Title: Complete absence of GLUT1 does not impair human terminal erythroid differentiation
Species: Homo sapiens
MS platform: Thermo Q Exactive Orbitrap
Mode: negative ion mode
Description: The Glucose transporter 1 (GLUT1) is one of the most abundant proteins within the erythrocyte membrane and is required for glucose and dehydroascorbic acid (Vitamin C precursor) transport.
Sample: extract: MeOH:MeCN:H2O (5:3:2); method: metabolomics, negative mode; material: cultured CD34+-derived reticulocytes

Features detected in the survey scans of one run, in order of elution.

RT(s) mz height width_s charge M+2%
54 262.9292 6.6e3 19 - -
54 380.8807 6.6e3 11 - -
54 338.9298 6.1e3 16 - -
54 110.8975 4.9e3 11 - -
54 229.0575 4.2e3 8 - -
54 198.8965 3.9e3 22 - -
54 142.9949 3.6e3 23 - -
54 156.9242 3.5e3 12 - -
54 132.9221 3.4e3 7 - -
54 144.9223 3.0e3 4 - -
54 320.9133 3.0e3 14 - -
54 446.8520 3.0e3 13 - -
54 236.8924 2.6e3 17 - -
54 288.8875 2.6e3 13 - -
54 410.8706 2.0e3 7 - -
54 340.8881 1.3e4 13 - -
54 312.8933 1.0e4 18 - -
54 182.9224 8.5e3 13 - -
54 118.9503 8.5e3 15 - -
54 366.8440 3.9e3 16 - -
54 278.8457 3.8e3 14 - -
54 121.9426 3.4e3 10 - -
54 384.8682 3.0e3 9 - -
54 240.9076 2.2e3 5 - -
55 246.8979 7.1e3 17 - -
55 122.9662 6.4e3 42 - -
55 222.9024 5.7e3 12 - -
55 134.9243 4.4e3 17 - -
55 318.8383 3.7e3 11 - -
55 160.9483 3.6e3 8 - -
55 376.9066 2.7e3 23 - -
55 134.9422 2.5e3 4 - -
55 286.8905 5.7e3 16 - -
55 438.8649 3.3e3 10 - -
55 304.9069 2.8e3 15 - -
55 474.8005 2.2e3 12 - -
56 328.8672 4.2e3 19 - -
56 344.8748 4.0e3 13 - -
56 527.9702 3.7e3 20 - -
56 264.8691 3.4e3 15 - -
56 226.9311 3.0e3 15 - -
56 370.8776 3.0e3 20 - -
56 396.8544 2.8e3 14 - -
56 127.0135 2.7e3 12 - -
56 91.0283 2.7e3 7 - -
56 158.9430 2.6e3 27 - -
56 118.9313 1.6e3 5 - -
56 162.9590 3.1e4 37 - -
56 162.9669 1.8e4 25 - -
56 188.9384 1.0e4 28 - -
56 286.9163 7.8e3 30 - -
56 288.8747 6.0e3 14 - -
56 368.8362 4.4e3 20 - -
56 166.9353 4.3e3 21 - -
56 144.9743 4.0e3 10 - -
56 284.8982 3.9e3 18 - -
56 394.8962 3.9e3 16 - -
56 180.9511 2.9e3 7 - -
56 368.9193 2.7e3 24 - -
56 123.9792 2.7e3 8 - -
56 596.1008 2.5e3 8 - -
56 368.8937 2.2e3 7 - -
57 328.9010 3.5e3 18 - -
57 82.0282 2.4e3 18 - -
57 135.9196 2.0e3 5 - -
57 117.9272 2.6e4 10 - -
57 134.9718 7.7e3 10 - -
57 278.1841 1.9e3 3 - -
58 302.8644 6.1e3 23 - -
58 378.8648 4.2e3 16 - -
58 203.0319 3.2e3 9 - -
58 200.9232 2.7e3 24 - -
58 211.9993 2.6e3 22 - -
58 238.8696 1.9e3 3 - -
59 122.0315 1.2e4 11 - -
59 100.9841 1.1e4 32 - -
59 173.0809 4.3e3 13 - -
59 416.8418 3.8e3 19 - -
59 216.9280 2.3e3 20 - -
59 208.9259 1.8e3 7 - -
59 354.8781 1.7e3 3 - -
59 350.8702 5.8e3 24 - -
59 152.9381 4.7e3 25 - -
59 244.9630 4.3e3 31 - -
59 352.8623 4.1e3 17 - -
59 78.9173 3.2e3 16 - -
59 302.8902 2.8e3 22 - -
59 99.0185 2.6e3 31 - -
59 352.9457 2.6e3 17 - -
59 729.1782 2.2e3 8 - -
59 274.8860 2.2e3 6 - -
59 90.0082 1.9e3 7 - -
60 228.9314 1.6e4 34 - -
60 204.9126 1.4e4 30 - -
60 178.9331 1.2e4 31 - -
60 220.9441 9.9e3 32 - -
60 80.9152 4.2e3 7 - -
60 248.8948 2.8e3 9 - -
60 222.8714 2.7e3 19 - -
60 242.9053 2.3e3 3 - -
60 134.0459 4.3e4 18 1 -
60 244.9055 1.5e4 29 - -
60 326.8514 4.5e3 23 - -
60 294.9040 4.3e3 9 - -
60 116.0339 3.5e3 8 - -
60 167.0192 3.4e3 5 - -
60 99.0436 3.3e3 13 - -
60 418.1289 2.3e3 2 - -
60 125.0343 2.2e3 6 - -
60 199.0968 2.1e3 19 - -
60 163.0602 1.7e3 4 - -
60 420.9328 1.7e3 6 - -
61 310.9352 5.4e3 23 - -
61 286.9737 4.0e3 29 - -
61 342.8830 2.9e3 21 - -
61 370.8334 2.1e3 7 - -
61 282.9577 1.9e3 13 - -
61 392.8808 3.6e3 23 - -
62 310.8777 9.1e3 22 - -
62 505.9883 8.0e3 43 - -
62 220.8867 7.0e3 24 - -
62 224.9154 1.5e3 7 - -
62 326.9090 6.2e3 25 - -
62 199.0063 4.7e3 7 - -
62 240.9465 3.0e3 16 - -
62 408.8545 2.9e3 18 - -
62 302.9477 2.8e3 10 - -
62 123.9792 2.1e3 22 - -
62 202.9518 1.6e3 3 - -
62 683.1722 1.5e3 4 - -
63 134.9717 8.8e3 2 - -
63 260.8796 5.6e3 27 - -
63 334.8964 5.6e3 21 - -
63 189.1123 3.6e3 14 - -
63 138.9402 3.2e3 18 - -
63 172.9280 2.7e3 21 - -
63 198.0400 2.7e3 5 - -
63 156.9539 2.6e3 16 - -
63 132.0289 1.9e3 7 - -
63 136.9608 1.7e3 7 - -
63 147.0269 2.1e3 6 - -
64 184.9492 3.7e3 27 - -
64 400.8676 2.8e3 16 - -
64 214.8657 1.8e3 8 - -
64 264.9521 1.9e3 8 - -
64 246.9210 1.7e3 9 - -
64 228.2044 1.4e3 5 - -
65 112.0390 6.4e3 54 - -
65 224.9335 2.1e3 7 - -
65 172.0223 2.0e3 4 - -
65 236.8610 1.7e3 4 - -
65 201.1125 2.1e3 6 - -
65 74.9916 2.0e3 7 - -
65 408.9119 1.7e3 7 - -
65 126.9037 1.7e3 5 - -
66 117.9744 1.3e3 3 - -
66 270.9424 6.3e3 38 - -
66 127.0136 2.2e3 4 - -
66 274.8862 2.2e3 4 - -
66 246.9036 1.5e3 2 - -
67 134.9717 9.5e3 6 - -
67 178.0500 5.7e3 7 - -
67 129.0156 3.9e3 41 - -
67 150.0007 2.4e3 35 - -
67 238.9005 2.3e3 14 - -
67 304.8619 2.1e3 10 - -
67 163.0390 2.0e3 6 - -
67 149.0597 1.7e3 8 - -
67 148.9486 1.7e3 5 - -
67 244.8745 3.2e3 25 - -
67 239.0772 2.8e3 20 - -
67 152.8855 2.4e3 7 - -
67 198.9651 2.3e3 18 - -
67 197.0036 2.0e3 14 - -
67 597.0993 1.9e3 8 - -
67 144.9533 1.8e3 3 - -
67 261.0254 1.6e3 7 - -
68 266.9411 2.1e3 3 - -
68 164.9624 1.9e3 6 - -
69 237.8708 3.2e3 29 - -
69 138.9978 1.7e3 9 - -
69 163.0602 1.7e3 4 - -
69 83.0487 1.7e3 4 - -
69 280.9204 2.4e3 8 - -
69 296.9515 2.2e3 28 - -
69 306.0766 1.9e3 5 - -
69 145.9989 1.9e3 9 - -
69 159.9381 1.5e3 6 - -
69 449.0433 1.4e3 7 - -
70 178.9020 4.6e3 30 - -
70 165.0740 1.7e3 7 - -
70 252.9253 2.8e3 16 - -
70 320.9131 2.7e3 3 - -
70 683.1722 2.2e3 5 - -
70 290.9026 1.7e3 4 - -
70 804.1066 1.5e3 4 - -
70 144.0735 1.4e3 11 - -
71 91.0278 1.7e3 8 - -
71 256.8557 1.7e3 4 - -
71 168.9720 1.6e3 11 - -
